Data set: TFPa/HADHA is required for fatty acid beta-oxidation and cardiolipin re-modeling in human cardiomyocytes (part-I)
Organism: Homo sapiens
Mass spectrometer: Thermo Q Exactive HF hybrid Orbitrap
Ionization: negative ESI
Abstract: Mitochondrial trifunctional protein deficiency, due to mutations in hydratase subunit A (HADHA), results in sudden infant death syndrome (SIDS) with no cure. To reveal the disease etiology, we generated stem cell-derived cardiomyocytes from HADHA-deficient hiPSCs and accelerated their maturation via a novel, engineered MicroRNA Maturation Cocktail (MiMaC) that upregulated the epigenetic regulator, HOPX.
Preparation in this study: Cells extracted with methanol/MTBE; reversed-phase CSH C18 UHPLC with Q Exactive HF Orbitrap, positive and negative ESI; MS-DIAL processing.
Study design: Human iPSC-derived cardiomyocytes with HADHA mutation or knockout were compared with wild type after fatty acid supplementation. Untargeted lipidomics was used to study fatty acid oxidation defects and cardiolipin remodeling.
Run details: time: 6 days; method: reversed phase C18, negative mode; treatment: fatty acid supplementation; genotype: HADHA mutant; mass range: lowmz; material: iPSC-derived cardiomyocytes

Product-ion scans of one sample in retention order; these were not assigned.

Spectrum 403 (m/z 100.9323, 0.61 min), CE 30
70.9691	0.01
100.9323	1.00

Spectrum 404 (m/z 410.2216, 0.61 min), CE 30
72.9559	0.11
76.5165	0.11
213.6136	1.00
374.2460	0.58

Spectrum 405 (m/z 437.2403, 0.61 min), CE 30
147.0255	0.10
213.2289	0.09
220.7931	0.17
375.2468	0.36
377.2536	1.00
396.8297	0.09

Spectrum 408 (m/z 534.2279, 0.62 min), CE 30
100.9321	0.36
113.9424	0.03
115.9195	1.00
122.8838	0.04
158.9744	0.50
165.0454	0.03
304.2483	0.07
384.9550	0.03

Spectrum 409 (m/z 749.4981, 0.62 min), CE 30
93.5587	0.01
213.8251	0.01
374.2450	1.00

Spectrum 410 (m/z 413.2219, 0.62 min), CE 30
119.0997	0.46
121.1201	0.62
129.0563	0.50
220.7955	1.00

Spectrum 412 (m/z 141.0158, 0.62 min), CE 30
86.5240	0.62
141.0189	1.00

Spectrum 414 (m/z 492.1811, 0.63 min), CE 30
99.9246	0.05
116.9274	1.00
214.2624	0.19
335.2311	0.03
405.4176	0.03

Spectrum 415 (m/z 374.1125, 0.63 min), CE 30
374.1299	0.01
374.1557	0.01
374.2450	1.00
374.3325	0.01
374.3540	0.01

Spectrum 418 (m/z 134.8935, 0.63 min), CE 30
99.9251	0.02
120.1279	0.01
134.8936	1.00

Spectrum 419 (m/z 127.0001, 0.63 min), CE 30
73.1651	1.00
102.7332	0.88
108.4643	0.86

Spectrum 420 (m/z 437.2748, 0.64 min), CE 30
127.1590	0.08
204.1162	0.10
220.7705	0.12
331.2356	0.08
375.2504	0.15
376.2529	0.11
377.2538	1.00

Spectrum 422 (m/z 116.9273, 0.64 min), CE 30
99.9246	0.21
116.9273	1.00

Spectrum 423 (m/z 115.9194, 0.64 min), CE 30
89.0130	0.70
96.8753	0.11
99.9248	0.16
115.9199	1.00

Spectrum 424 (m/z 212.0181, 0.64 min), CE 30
92.0493	0.27
136.0428	0.21
141.0005	0.29
146.0965	0.46
148.1122	1.00
156.0115	0.22

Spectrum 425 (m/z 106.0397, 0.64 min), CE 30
82.6339	0.03
91.8999	0.03
96.2263	0.03
106.0398	1.00

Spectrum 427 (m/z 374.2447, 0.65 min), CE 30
93.5586	0.01
374.2449	1.00

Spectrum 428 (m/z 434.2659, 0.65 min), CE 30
93.5586	0.01
213.7709	0.01
374.2449	1.00

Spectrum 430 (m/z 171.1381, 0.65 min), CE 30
88.9863	0.01
89.0228	0.01
99.9245	0.02
115.9197	0.01
127.0757	0.01
130.0391	0.01
144.0192	0.04
144.0550	0.02
171.1382	1.00

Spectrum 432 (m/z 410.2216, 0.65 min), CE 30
92.4041	0.16
212.3987	0.16
213.5938	1.00
213.6197	0.72
218.6079	0.17
236.5781	0.18
374.2469	0.66

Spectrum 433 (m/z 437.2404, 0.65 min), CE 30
131.4183	0.16
150.2666	0.18
158.1847	0.18
220.7162	0.31
324.9240	0.18
377.2523	1.00

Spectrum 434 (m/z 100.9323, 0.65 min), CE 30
70.1200	0.01
73.4306	0.01
79.3134	0.01
100.9323	1.00

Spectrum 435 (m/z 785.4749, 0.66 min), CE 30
186.0226	0.70
220.7641	1.00
649.2926	0.75
736.1575	0.68

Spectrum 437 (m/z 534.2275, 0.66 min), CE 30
87.8747	0.04
100.9326	0.43
115.9194	1.00
158.9744	0.66
256.1654	0.04
304.2581	0.05
320.3830	0.05

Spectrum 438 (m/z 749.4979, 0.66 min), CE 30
124.9944	0.04
167.7980	0.04
217.7503	0.07
274.7121	0.04
330.3922	0.04
374.2452	1.00
374.3931	0.04

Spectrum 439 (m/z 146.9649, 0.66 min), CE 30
72.9112	1.00
76.2895	0.81
107.1539	0.85
123.4612	0.84

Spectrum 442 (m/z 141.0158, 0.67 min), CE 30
74.0294	0.25
114.0089	0.22
141.0190	1.00

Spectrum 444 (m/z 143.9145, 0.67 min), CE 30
99.9245	1.00
143.9147	0.13

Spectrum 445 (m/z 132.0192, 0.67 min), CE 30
74.0416	0.44
77.0133	1.00
91.0289	0.93

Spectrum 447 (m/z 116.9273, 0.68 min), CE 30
90.0084	0.01
99.9246	0.23
116.9272	1.00

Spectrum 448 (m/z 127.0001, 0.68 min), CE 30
73.9996	1.00
86.1321	0.97
97.0121	0.87

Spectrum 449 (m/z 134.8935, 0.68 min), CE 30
99.9245	0.03
134.8935	1.00

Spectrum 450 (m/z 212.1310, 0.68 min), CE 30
92.0493	0.26
134.0268	0.05
136.0426	0.23
141.0004	0.28
146.0965	0.45
148.1122	1.00
156.0115	0.20
212.1347	0.06

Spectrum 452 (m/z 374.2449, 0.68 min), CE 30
374.1324	0.01
374.1560	0.01
374.2451	1.00
374.3585	0.01
374.3887	0.01

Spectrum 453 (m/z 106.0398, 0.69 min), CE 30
79.0289	0.03
79.5302	0.02
106.0399	1.00

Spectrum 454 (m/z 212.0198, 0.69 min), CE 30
92.0493	0.26
136.0426	0.20
141.0004	0.27
146.0965	0.46
148.1122	1.00
156.0116	0.20

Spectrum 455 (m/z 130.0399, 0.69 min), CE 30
71.9118	0.09
89.0131	0.18
130.0401	1.00

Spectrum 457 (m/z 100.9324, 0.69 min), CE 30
99.9246	0.77
100.9247	0.21
100.9324	1.00
100.9663	0.02

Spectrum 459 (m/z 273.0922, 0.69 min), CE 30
93.0333	1.00
273.0923	0.90

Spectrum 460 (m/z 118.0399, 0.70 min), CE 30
91.0288	0.40
100.9247	0.90
118.0398	1.00

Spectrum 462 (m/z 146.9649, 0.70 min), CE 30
73.5558	1.00
78.4992	0.96
79.1288	0.81
126.7212	0.84

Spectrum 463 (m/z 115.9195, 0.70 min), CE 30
89.0132	0.46
99.9241	0.15
109.0775	0.09
115.9197	1.00

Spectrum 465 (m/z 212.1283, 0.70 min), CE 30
92.0493	0.26
134.0269	0.06
136.0426	0.22
141.0004	0.27
146.0965	0.44
148.1122	1.00
156.0114	0.22

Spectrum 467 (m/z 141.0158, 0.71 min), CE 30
97.5146	0.50
98.5968	0.50
108.4364	0.43
114.0087	0.59
141.0197	1.00

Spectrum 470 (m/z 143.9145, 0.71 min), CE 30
99.9245	1.00
143.9145	0.10

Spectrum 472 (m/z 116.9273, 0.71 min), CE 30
90.0082	0.02
99.9245	0.24
116.9272	1.00

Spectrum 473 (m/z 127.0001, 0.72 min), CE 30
78.8089	0.86
79.2692	0.82
89.7445	1.00
91.8837	0.82
119.9278	1.00

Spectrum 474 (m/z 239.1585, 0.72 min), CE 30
116.9274	0.01
116.9718	0.01
178.8304	0.01
194.9055	0.01
223.0276	0.01
239.1586	1.00

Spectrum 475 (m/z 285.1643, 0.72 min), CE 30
116.9274	0.09
202.9873	0.24
220.7691	0.07
239.1591	1.00

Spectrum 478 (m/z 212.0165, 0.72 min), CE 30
92.0493	0.28
136.0428	0.20
141.0005	0.26
146.0965	0.45
148.1122	1.00
156.0115	0.20
212.0136	0.07

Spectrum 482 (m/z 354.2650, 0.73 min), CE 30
85.9037	0.18
99.9245	1.00

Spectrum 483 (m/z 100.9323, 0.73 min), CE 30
99.9246	0.73
100.9246	0.17
100.9323	1.00

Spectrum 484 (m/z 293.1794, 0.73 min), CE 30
96.9589	0.25
220.1461	0.01
221.1540	0.03
236.1044	0.03
293.1794	1.00

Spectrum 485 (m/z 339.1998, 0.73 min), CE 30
183.0114	0.03
339.1998	1.00

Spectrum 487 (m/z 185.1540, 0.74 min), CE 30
97.0640	0.02
115.9187	0.02
135.9438	0.02
140.8960	0.04
185.1540	1.00

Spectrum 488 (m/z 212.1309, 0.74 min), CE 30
92.0493	0.26
134.0270	0.06
136.0426	0.20
141.0004	0.29
146.0965	0.44
148.1121	1.00
156.0115	0.22

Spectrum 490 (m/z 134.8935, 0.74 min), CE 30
99.9247	0.01
134.8935	1.00

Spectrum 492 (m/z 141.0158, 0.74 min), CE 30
74.9841	0.25
101.8701	0.23
105.0886	0.24
114.0084	0.26
141.0194	1.00

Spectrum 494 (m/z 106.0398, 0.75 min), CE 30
75.9231	0.02
77.9539	0.02
80.0414	0.02
82.0675	0.02
85.9256	0.02
89.9772	0.02
90.0084	0.03
98.9866	0.03
103.8774	0.02
106.0398	1.00

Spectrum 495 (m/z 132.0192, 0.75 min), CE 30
72.8829	0.24
77.0131	1.00
91.0289	0.58
109.8687	0.27
